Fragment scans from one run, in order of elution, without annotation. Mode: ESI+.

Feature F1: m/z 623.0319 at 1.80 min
strong (>30%): 623.0320 540.0042 477.9867
medium (5-30%): 558.0164 541.0042 475.9903 457.9781 455.9819 415.9658 413.9693 393.9637 351.9511 331.9462 289.9301
weak (<5%): 559.0234 371.9641 290.9156 287.9346 269.9241

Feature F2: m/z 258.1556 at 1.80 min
strong (>30%): 84.9974
medium (5-30%): 258.1559 243.0255 199.0793 192.0835 179.0889 179.0486 163.0511 161.0746 151.0537 147.0563 144.0780 137.0358 135.0554 135.0196 128.0459 125.0359 124.9740 123.0518 123.0180 121.0752 109.0372 107.0579 105.0423 95.0210 86.0656 86.0030 81.0385 69.0368
weak (<5%): 161.0370 151.0893 141.0443 129.0553 107.0225 91.0240 82.0336

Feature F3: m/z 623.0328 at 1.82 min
strong (>30%): 623.0320 540.0044 477.9858
medium (5-30%): 558.0150 541.0073 475.9886 457.9779 455.9812 415.9659 413.9694 393.9629 351.9517 331.9420 289.9332
weak (<5%): 559.0208 333.9438

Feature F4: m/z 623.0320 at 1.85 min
strong (>30%): 623.0321 540.0046 477.9855
medium (5-30%): 558.0166 541.0087 475.9893 457.9781 455.9828 415.9692 413.9700 393.9637 331.9430 289.9307
weak (<5%): 478.9854 373.9577 353.9478 351.9513 311.9375

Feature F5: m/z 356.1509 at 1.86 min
strong (>30%): 227.1022 225.0851 211.0816 180.0608
medium (5-30%): 354.2278 354.1424 311.1267 309.1126 295.1080 249.0823 226.0905 212.0880 210.0748 209.0909 209.0650 208.0820 207.0764 197.0876 195.0676 193.0704 192.0629 185.0747 182.0770 181.0663 168.0590 167.0505 151.0161 135.0319 129.0794 115.0610 107.0221 94.0332 91.0249 86.0653 84.0494 84.0133

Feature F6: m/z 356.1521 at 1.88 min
strong (>30%): 227.0994 225.0849 211.0820 210.0736 180.0613
medium (5-30%): 354.2320 354.1878 354.1427 339.1269 312.1078 309.1132 295.1082 253.1190 251.1607 250.0913 237.1054 228.1070 220.0886 219.0810 212.0885 209.0639 197.1127 197.0779 196.0836 193.0674 182.0733 168.0567 138.0652 135.0309 133.0502 127.0090 123.0525 89.0089 86.0643 84.0132 70.0324

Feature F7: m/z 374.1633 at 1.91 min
strong (>30%): 227.1017 210.0738 182.0758 180.0607
medium (5-30%): 356.1511 229.0943 228.1044 225.0854 212.0869 211.0804 209.0888 193.0677 192.0612 181.0650 168.0593 167.0517
weak (<5%): 357.1552 197.0893 183.0814 169.0635

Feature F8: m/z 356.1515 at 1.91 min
strong (>30%): 227.1005 212.0859 211.0813 210.0741 209.0663 193.0691 180.0596
medium (5-30%): 356.1554 354.2337 339.1217 311.1301 310.1142 309.1133 293.1237 251.1605 241.1395 241.0784 228.1048 226.0905 225.0870 224.0763 208.0820 199.0865 192.0654 189.0748 182.0744 181.0726 168.0613 164.0530 135.0550 129.0422 121.0451 120.0530 106.0386 94.0354 86.0655

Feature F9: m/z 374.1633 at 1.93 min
strong (>30%): 227.1017 211.0813 210.0737 182.0765 180.0609 168.0590
medium (5-30%): 356.1515 229.0943 228.1041 225.0860 212.0876 209.0899 193.0676 192.0620 183.0794 181.0650 169.0642 167.0524
weak (<5%): 357.1559 354.1358 339.1270 209.0667 196.0802

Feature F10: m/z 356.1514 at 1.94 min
strong (>30%): 227.1017 225.0854 211.0812
medium (5-30%): 356.1517 354.2299 354.1404 339.1194 311.1264 309.1134 241.1385 228.1035 217.0688 212.0855 210.0726 209.0690 207.0805 193.0721 191.0520 186.0841 182.0754 181.0656 180.0614 168.0583 167.0503 166.0664 155.0600 136.0598 135.0289 130.0231 129.0764 120.0527 116.0436 106.0378 94.0361 86.0667 70.0307

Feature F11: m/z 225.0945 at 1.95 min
strong (>30%): 120.0550
medium (5-30%): 207.0470 207.0107 192.9942 180.0583 179.0134 164.9966 163.0231 161.0389 149.0847 139.1007 137.0367 136.9993 135.0560 135.0246 133.0429 121.0540 121.0396 109.0021 107.0557 105.0414 105.0064 103.0270 93.0409 91.0239
weak (<5%): 207.9885 173.0539 167.0289 165.0683 164.9621 163.0531 123.0550 110.0431 109.0383 92.0250 77.0073

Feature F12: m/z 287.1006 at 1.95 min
strong (>30%): 105.0055
medium (5-30%): 285.1537 285.1146 272.0796 253.0724 242.1026 229.0740 211.0568 209.0651 207.0822 205.0633 199.0546 195.0628 183.0663 171.0591 167.0650 165.0696 153.0406 151.0189 149.0733 149.0376 143.0606 135.0544 133.0414 123.0542 121.0385 106.0093 105.0406 99.0146 97.0356 95.0200 91.0247 86.0655 84.9977 79.0217 77.0061

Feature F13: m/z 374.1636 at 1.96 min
strong (>30%): 227.1015 211.0803 210.0734 182.0764 180.0606 168.0595
medium (5-30%): 356.1506 229.0939 228.1035 212.0871 209.0889 192.0620 183.0802 181.0651 169.0636 167.0513
weak (<5%): 357.1516 339.1247 225.0861 197.0866 194.0759 193.0689

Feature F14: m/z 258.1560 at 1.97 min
strong (>30%): 84.9976
medium (5-30%): 258.1557 199.0778 161.0726 144.0779 97.0361 86.0011
weak (<5%): 210.1013 207.0450 181.0646 179.0840 163.0548 151.0540 149.0731 147.0576 137.0351 135.0564 111.0538 109.0365 107.0576 94.0358 93.0411 79.0232

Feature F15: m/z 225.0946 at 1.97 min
strong (>30%): 120.0541
medium (5-30%): 225.0968 208.0796 207.0466 207.0132 205.1181 195.0687 192.9948 192.0206 180.0582 179.0135 177.9990 177.1173 176.9969 165.0587 164.9964 164.0266 161.0376 159.0249 150.0719 137.0742 137.0335 135.0564 134.0721 121.0584 116.9628 111.0546 109.0729 107.0576 107.0260 105.0414 105.0060 103.0268 95.0207 93.0406 91.0258

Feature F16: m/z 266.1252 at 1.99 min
strong (>30%): 105.0054 84.9977
medium (5-30%): 266.1243 207.0468 144.0779 120.0541
weak (<5%): 136.0388 123.0188 106.0092 86.0008

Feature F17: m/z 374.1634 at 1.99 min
strong (>30%): 227.1015 210.0736 182.0760 180.0608 168.0594
medium (5-30%): 356.1518 229.0938 228.1049 225.0854 212.0868 211.0807 209.0896 192.0614 183.0802 181.0655 167.0523
weak (<5%): 357.1555 354.1362 339.1242 197.0864 193.0690 169.0636

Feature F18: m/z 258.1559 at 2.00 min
strong (>30%): 84.9978
medium (5-30%): 258.1550 199.0777 144.0784 135.0560 105.0431 97.0364 86.0653
weak (<5%): 205.0669 179.0509 165.0712 161.0759 159.0611 151.0536 139.0520 123.0551 123.0181 119.0581 111.0508 109.0367 95.0189 91.0249 86.0027 84.0503

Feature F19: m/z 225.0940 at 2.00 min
strong (>30%): 192.9959 120.0545
medium (5-30%): 225.0905 223.1248 208.0507 207.0492 207.0101 180.0817 178.0584 177.1179 176.9986 166.0602 164.9976 163.0637 163.0190 149.0704 149.0366 147.0570 147.0190 139.1001 125.0306 121.0532 121.0025 120.0314 119.0231 109.0371 107.0580 106.0416 105.0428 105.0082 104.0221 103.0250 95.0579 95.0187 93.0402 79.0218

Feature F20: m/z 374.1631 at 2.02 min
strong (>30%): 227.1014 211.0806 210.0736 182.0758 180.0607 168.0592
medium (5-30%): 356.1509 229.0936 228.1048 212.0875 209.0893 192.0615 181.0644 167.0519
weak (<5%): 357.1551 225.0865 197.0871 193.0674 183.0795 169.0622

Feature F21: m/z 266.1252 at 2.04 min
strong (>30%): 84.9977
medium (5-30%): 266.1244 207.0466 144.0786 120.0538 105.0049
weak (<5%): 136.0375 123.0190 86.0011 72.0481

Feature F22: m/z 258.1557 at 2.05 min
strong (>30%): 84.9975
medium (5-30%): 258.1539 199.0784 144.0777 86.0015
weak (<5%): 161.0743 151.0525 149.0717 135.0566 133.0757 104.0782 97.0349 91.0241

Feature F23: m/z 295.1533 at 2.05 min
strong (>30%): 136.0508
medium (5-30%): 293.1306 180.0609 149.0376 137.0545 135.0301 131.0603 119.0225 91.0246
weak (<5%): 293.0858 277.1393 198.0710 168.0585 167.0518 166.0674 162.0199 148.0518 133.0765 123.0292 121.0384 120.0557 118.0396 110.0440 105.0405 89.0068 84.0151

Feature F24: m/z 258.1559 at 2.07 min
strong (>30%): 84.9977
medium (5-30%): 258.1550 199.0778 144.0774
weak (<5%): 179.0838 177.0693 167.0490 137.0356 121.0379 119.0605 107.0578 97.0350 91.0240 86.0019

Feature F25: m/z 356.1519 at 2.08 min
strong (>30%): 227.1011 211.0821 180.0607
medium (5-30%): 356.1539 354.2274 354.1385 339.1202 311.1314 309.1129 263.1053 251.1628 241.1384 228.1042 226.0920 225.0860 212.0873 210.0731 209.0655 199.0887 197.0840 196.0814 195.0742 194.0762 193.0680 192.0617 182.0746 181.0667 167.0509 136.0603 135.0277 106.0375 89.0075 86.0667 70.0322
weak (<5%): 220.0904 168.0571

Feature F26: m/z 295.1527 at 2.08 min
strong (>30%): 136.0510
medium (5-30%): 167.0560 135.0311 131.0607 119.0222 91.0238 89.0089
weak (<5%): 295.1525 168.0600 162.0185 149.0355 137.0535 121.0378 120.0558 84.0484 70.0316

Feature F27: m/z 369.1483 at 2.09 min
strong (>30%): 369.1479 354.1362 225.0851 135.0304
medium (5-30%): 367.1678 337.1086 324.1829 310.1144 309.1152 234.0815 211.0862 210.0725 209.0656 207.0756 206.0836 192.0631 182.0781 181.0705 180.0602 168.0578 167.0503 158.0358 155.0577 136.0527 136.0326 127.0624 116.0440 110.0458 107.0212 89.0085
weak (<5%): 336.1320 273.1102 227.1012 221.0797 208.0551 125.0348

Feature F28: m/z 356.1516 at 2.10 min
strong (>30%): 227.1014 211.0816 180.0610
medium (5-30%): 356.1531 354.2298 354.1356 339.1252 311.1308 309.1147 241.1411 228.1053 225.0863 212.0860 210.0739 209.0914 209.0638 196.0816 194.0770 193.0685 192.0612 182.1081 182.0737 181.0671 167.0509 135.0315 128.0828 116.0448 110.0432 86.0665
weak (<5%): 226.0901 207.0709 183.0867 168.0592 94.0356 89.0076 84.0137

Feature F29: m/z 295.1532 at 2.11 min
strong (>30%): 136.0511
medium (5-30%): 137.0556 135.0308 131.0609 119.0231 91.0237
weak (<5%): 295.1516 198.0722 180.0589 168.0621 132.0619 121.0384 120.0546 89.0087

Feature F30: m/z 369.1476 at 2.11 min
strong (>30%): 369.1464 225.0863 180.0600 135.0306 89.0085
medium (5-30%): 354.1345 337.1082 309.1121 265.0862 249.0873 210.0744 209.0667 196.0571 192.0619 182.0766 181.0663 168.0595 155.0596 136.0347 125.0335 107.0219
weak (<5%): 211.0800 207.0774 199.0747 197.0859 195.0711 184.0739 167.0530 163.0993 157.1109 127.0617 122.0340 110.0438 93.0277 86.0663 84.0504

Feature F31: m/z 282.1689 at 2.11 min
strong (>30%): 236.1596
medium (5-30%): 282.1677 237.1629 221.1468 110.0435
weak (<5%): 209.1476 165.0767 95.0300 93.0417

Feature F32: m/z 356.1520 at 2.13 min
strong (>30%): 227.1012 211.0816 180.0608
medium (5-30%): 354.2296 354.1402 339.1243 311.1246 309.1127 241.1397 228.1047 226.0880 225.0859 213.0889 212.0860 210.0726 209.0674 197.0890 196.0785 193.0710 192.0640 182.0751 181.0674 168.0601 135.0298 106.0382 86.0670
weak (<5%): 337.1094 265.0855 249.1006 208.0851 194.0742 136.0555 129.0779 116.0438 89.0090 84.0139

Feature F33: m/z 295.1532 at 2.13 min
strong (>30%): 136.0511
medium (5-30%): 137.0533 135.0302 131.0600 119.0222 91.0242
weak (<5%): 198.0715 180.0602 168.0589 167.0516 162.0196 92.0277 89.0084

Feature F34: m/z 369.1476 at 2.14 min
strong (>30%): 369.1465 225.0861 135.0309 89.0084
medium (5-30%): 354.1350 309.1121 234.0824 210.0725 209.0658 182.0763 180.0602 168.0591 136.0340 125.0329 107.0230
weak (<5%): 367.1644 324.1809 249.0855 227.1034 224.1065 211.0791 207.0756 196.0553 195.0770 181.0689 167.0517 116.0442 110.0452

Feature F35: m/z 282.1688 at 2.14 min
strong (>30%): 236.1600
medium (5-30%): 282.1684 237.1622 221.1481 110.0433
weak (<5%): 209.1477 165.0808 121.0388 120.0548 99.0509

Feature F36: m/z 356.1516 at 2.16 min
strong (>30%): 354.2292 227.1008 225.0855 211.0816 210.0740 180.0611
medium (5-30%): 354.1377 339.1258 311.1221 309.1122 241.1404 228.1018 221.0878 216.0957 212.0860 209.0672 207.0795 198.0717 196.0761 194.0711 193.0670 192.0621 185.0798 183.0921 182.0740 181.0690 168.0635 167.0492 164.0480 136.0548 135.0301 116.0431 105.0426 86.0659 84.0506 70.0326

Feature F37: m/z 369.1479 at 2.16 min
strong (>30%): 369.1468 354.1347 225.0863 210.0732 135.0309
medium (5-30%): 337.1069 324.1842 309.1120 273.1065 249.0880 236.0879 234.0836 226.0879 221.0895 218.0781 211.0804 209.0664 196.0556 195.0743 193.0686 192.0593 182.0757 181.0699 180.0617 168.0604 167.0520 136.0354 125.0335 116.0446 110.0440 107.0215 89.0088
weak (<5%): 367.1837 279.1012 265.0795 160.9690

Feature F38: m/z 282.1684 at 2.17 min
strong (>30%): 236.1602
medium (5-30%): 282.1669 237.1646 221.1482 197.1134 165.0802 150.0708 130.0400 121.0364 110.0440 109.0369
weak (<5%): 238.1747 238.0688 209.1468 203.0919 189.0727 168.0800 167.0520 163.0997 147.0583 145.0760 145.0438 136.0390 135.0289 127.0852 123.0518 122.0415 120.0570 119.0582 105.0418 94.0362 91.0220 84.9978

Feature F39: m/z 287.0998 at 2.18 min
strong (>30%): 105.0059
medium (5-30%): 285.1541 230.1134 225.0965 165.0681 156.0583 151.0158 149.0342 129.0786 125.0343 107.0200 106.0086 86.0663 77.0062 69.0000
weak (<5%): 285.1152 226.0704 183.0695 181.0689 168.0606 161.0746 147.0559 147.0421 144.0230 143.0937 135.0564 130.0399 127.0502 123.0568 121.0382 116.0429 109.0368 105.0429 99.0152 95.0182 72.0488

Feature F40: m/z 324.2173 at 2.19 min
strong (>30%): 221.1480
medium (5-30%): 280.2237 265.1398 247.1280 237.1448 222.1510 127.0855 99.0525 95.0305
weak (<5%): 322.1567 266.1435 262.0941 248.1352 211.1255 207.0944 149.0469 147.0573 121.0127 120.0543 110.0425 107.0322 105.0429 86.0655

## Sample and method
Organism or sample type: Agaricus albolutescens
Acquired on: impact HD
Sample: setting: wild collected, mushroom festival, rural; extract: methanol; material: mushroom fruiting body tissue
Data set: Mount Pisgah Mushrooms 2019 Samples
Tags: Mushrooms, Mount Pisgah
